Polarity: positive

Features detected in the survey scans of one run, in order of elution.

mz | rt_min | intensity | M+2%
682.247 | 14.98 | 7.6e1 | -
692.259 | 14.98 | 7.2e1 | -
722.269 | 14.98 | 6.1e1 | -
184.983 | 14.98 | 6.0e1 | -
621.645 | 14.98 | 5.8e1 | -
693.267 | 14.98 | 5.8e1 | -
683.261 | 14.98 | 1.3e2 | -
1256.498 | 14.98 | 1.2e2 | -
1273.501 | 14.98 | 1.1e2 | -
681.244 | 14.98 | 7.9e1 | -
884.965 | 14.98 | 6.0e1 | -
738.265 | 14.98 | 5.7e1 | -
1246.500 | 14.99 | 2.0e2 | -
719.251 | 14.99 | 1.5e2 | -
710.274 | 14.99 | 1.4e2 | -
700.257 | 14.99 | 8.6e1 | -
1242.028 | 14.99 | 6.0e1 | -
790.468 | 15.00 | 1.7e2 | -
409.191 | 15.00 | 1.6e2 | -
701.256 | 15.00 | 1.6e2 | -
905.483 | 15.00 | 1.6e2 | -
623.708 | 15.00 | 1.4e2 | -
1289.501 | 15.00 | 7.9e1 | 82
667.254 | 15.00 | 7.8e1 | -
692.266 | 15.00 | 7.2e1 | -
973.523 | 15.00 | 5.6e1 | -
1245.025 | 15.01 | 1.5e2 | -
1591.823 | 15.01 | 1.4e2 | -
737.279 | 15.01 | 1.0e2 | -
624.889 | 15.01 | 1.0e2 | -
626.449 | 15.01 | 8.9e1 | -
626.574 | 15.01 | 8.8e1 | -
668.250 | 15.01 | 8.7e1 | -
729.166 | 15.01 | 8.0e1 | -
1307.510 | 15.01 | 5.8e1 | -
852.552 | 15.01 | 5.6e1 | -
1077.450 | 15.01 | 5.5e1 | -
708.259 | 15.02 | 2.1e2 | -
519.361 | 15.02 | 2.1e2 | -
1861.767 | 15.02 | 1.6e2 | 79
798.932 | 15.02 | 1.3e2 | -
349.233 | 15.02 | 9.1e1 | -
605.358 | 15.02 | 8.4e1 | -
506.186 | 15.02 | 8.3e1 | -
413.208 | 15.02 | 7.9e1 | -
607.260 | 15.02 | 7.5e1 | -
859.518 | 15.02 | 6.8e1 | -
1247.853 | 15.02 | 6.7e1 | -
790.926 | 15.02 | 6.2e1 | -
611.252 | 15.02 | 6.1e1 | -
711.272 | 15.02 | 6.0e1 | -
894.977 | 15.02 | 5.7e1 | -
519.357 | 15.03 | 2.0e2 | -
651.243 | 15.03 | 1.9e2 | -
866.540 | 15.03 | 1.8e2 | -
726.453 | 15.03 | 1.5e2 | -
1275.518 | 15.03 | 1.3e2 | -
1255.494 | 15.03 | 1.1e2 | -
727.159 | 15.03 | 7.0e1 | -
712.286 | 15.03 | 6.3e1 | -
1283.709 | 15.03 | 5.8e1 | -
866.549 | 15.04 | 1.8e2 | -
112.014 | 15.04 | 1.7e2 | -
673.269 | 15.04 | 1.5e2 | -
705.265 | 15.04 | 1.2e2 | -
269.167 | 15.04 | 9.0e1 | -
349.227 | 15.04 | 8.4e1 | -
849.521 | 15.04 | 7.2e1 | -
1010.554 | 15.04 | 6.3e1 | -
678.279 | 15.04 | 6.2e1 | -
608.278 | 15.04 | 5.8e1 | -
820.488 | 15.04 | 2.0e2 | -
726.267 | 15.04 | 1.7e2 | -
487.333 | 15.04 | 1.7e2 | -
1244.026 | 15.04 | 1.6e2 | -
858.516 | 15.04 | 1.2e2 | -
1402.746 | 15.04 | 1.1e2 | -
753.480 | 15.04 | 1.1e2 | -
543.361 | 15.04 | 1.1e2 | -
906.481 | 15.04 | 1.0e2 | -
410.189 | 15.04 | 1.0e2 | -
738.466 | 15.04 | 9.2e1 | -
789.930 | 15.04 | 8.6e1 | -
835.453 | 15.04 | 8.1e1 | -
682.258 | 15.04 | 7.4e1 | -
749.402 | 15.04 | 6.0e1 | -
693.421 | 15.04 | 5.8e1 | -
658.273 | 15.04 | 5.4e1 | -
709.261 | 15.05 | 1.1e2 | -
867.544 | 15.05 | 1.1e2 | -
626.461 | 15.05 | 9.3e1 | -
559.385 | 15.05 | 8.8e1 | -
807.471 | 15.05 | 8.2e1 | -
1579.920 | 15.05 | 7.5e1 | -
707.435 | 15.05 | 6.4e1 | -
716.401 | 15.05 | 6.2e1 | -
684.261 | 15.05 | 5.7e1 | -
543.367 | 15.06 | 1.1e2 | -
461.317 | 15.06 | 1.0e2 | -
742.269 | 15.06 | 9.5e1 | -
1083.767 | 15.06 | 7.8e1 | -
520.361 | 15.06 | 7.7e1 | -
675.416 | 15.06 | 7.3e1 | -
704.259 | 15.07 | 1.6e2 | -
469.272 | 15.07 | 1.1e2 | -
727.270 | 15.07 | 9.5e1 | -
770.471 | 15.07 | 7.7e1 | -
418.196 | 15.07 | 6.5e1 | -
699.258 | 15.08 | 1.6e2 | -
627.279 | 15.08 | 1.4e2 | -
1383.748 | 15.09 | 1.1e2 | 58
790.932 | 15.09 | 9.7e1 | -
602.429 | 15.09 | 8.1e1 | -
668.241 | 15.09 | 8.0e1 | -
1179.661 | 15.09 | 6.5e1 | -
660.253 | 15.09 | 6.4e1 | -
1580.933 | 15.09 | 5.7e1 | -
1383.734 | 15.09 | 1.5e2 | -
489.342 | 15.09 | 1.1e2 | -
906.493 | 15.09 | 7.0e1 | -
799.933 | 15.10 | 1.0e2 | -
849.496 | 15.10 | 7.7e1 | -
716.391 | 15.10 | 7.6e1 | -
693.436 | 15.10 | 6.2e1 | -
790.452 | 15.11 | 2.1e2 | -
994.544 | 15.11 | 9.3e1 | -
1009.515 | 15.11 | 9.0e1 | -
593.441 | 15.11 | 5.4e1 | -
990.538 | 15.12 | 1.2e2 | -
717.396 | 15.12 | 7.2e1 | -
985.573 | 15.12 | 6.9e1 | -
709.445 | 15.13 | 2.0e2 | -
756.507 | 15.13 | 1.6e2 | -
885.460 | 15.13 | 1.6e2 | -
710.448 | 15.13 | 1.2e2 | -
877.516 | 15.13 | 1.1e2 | -
878.523 | 15.13 | 1.1e2 | -
894.489 | 15.13 | 9.9e1 | -
724.428 | 15.13 | 9.8e1 | -
984.582 | 15.13 | 9.6e1 | -
618.416 | 15.13 | 7.5e1 | -
497.237 | 15.13 | 6.5e1 | -
475.303 | 15.13 | 6.2e1 | -
965.488 | 15.13 | 5.5e1 | -
718.417 | 15.13 | 5.4e1 | -
791.432 | 15.14 | 2.1e2 | -
776.494 | 15.14 | 1.3e2 | -
753.466 | 15.14 | 1.2e2 | -
496.233 | 15.14 | 1.1e2 | -
858.411 | 15.14 | 9.0e1 | -
850.541 | 15.14 | 8.9e1 | -
730.441 | 15.14 | 8.8e1 | -
752.476 | 15.14 | 7.9e1 | -
792.944 | 15.14 | 7.0e1 | -
651.411 | 15.14 | 5.9e1 | -
709.453 | 15.15 | 2.1e2 | -
402.192 | 15.15 | 1.7e2 | -
539.364 | 15.15 | 1.6e2 | -
565.410 | 15.15 | 1.5e2 | 44
754.462 | 15.15 | 1.5e2 | -
806.500 | 15.15 | 1.4e2 | -
828.514 | 15.15 | 1.4e2 | -
869.395 | 15.15 | 1.3e2 | 103
313.265 | 15.15 | 1.2e2 | -
971.589 | 15.15 | 1.1e2 | -
701.421 | 15.15 | 9.6e1 | -
886.976 | 15.15 | 9.3e1 | -
661.399 | 15.15 | 9.0e1 | -
851.522 | 15.15 | 9.0e1 | -
737.480 | 15.15 | 7.9e1 | -
693.422 | 15.15 | 7.5e1 | -
402.686 | 15.15 | 7.0e1 | -
1005.532 | 15.15 | 6.2e1 | -
783.472 | 15.15 | 1.8e2 | -
625.434 | 15.15 | 1.8e2 | -
821.447 | 15.15 | 1.4e2 | -
633.405 | 15.15 | 1.2e2 | -
517.349 | 15.15 | 1.2e2 | -
557.375 | 15.15 | 1.2e2 | -
477.309 | 15.15 | 1.0e2 | -
679.357 | 15.15 | 1.0e2 | -
717.411 | 15.15 | 8.1e1 | -
499.327 | 15.15 | 7.8e1 | -
614.439 | 15.15 | 7.8e1 | -
712.441 | 15.15 | 6.1e1 | -
723.334 | 15.16 | 1.2e2 | -
843.490 | 15.16 | 1.1e2 | -
273.252 | 15.16 | 7.9e1 | -
833.471 | 15.16 | 7.8e1 | -
813.944 | 15.16 | 6.7e1 | -
764.434 | 15.16 | 6.2e1 | -
736.477 | 15.16 | 5.5e1 | -
144.977 | 15.16 | 5.3e1 | -
641.284 | 15.17 | 2.2e2 | -
868.557 | 15.17 | 1.9e2 | -
805.481 | 15.17 | 1.6e2 | -
832.485 | 15.17 | 1.3e2 | -
649.406 | 15.17 | 1.2e2 | -
672.411 | 15.17 | 8.4e1 | -
533.362 | 15.17 | 7.7e1 | -
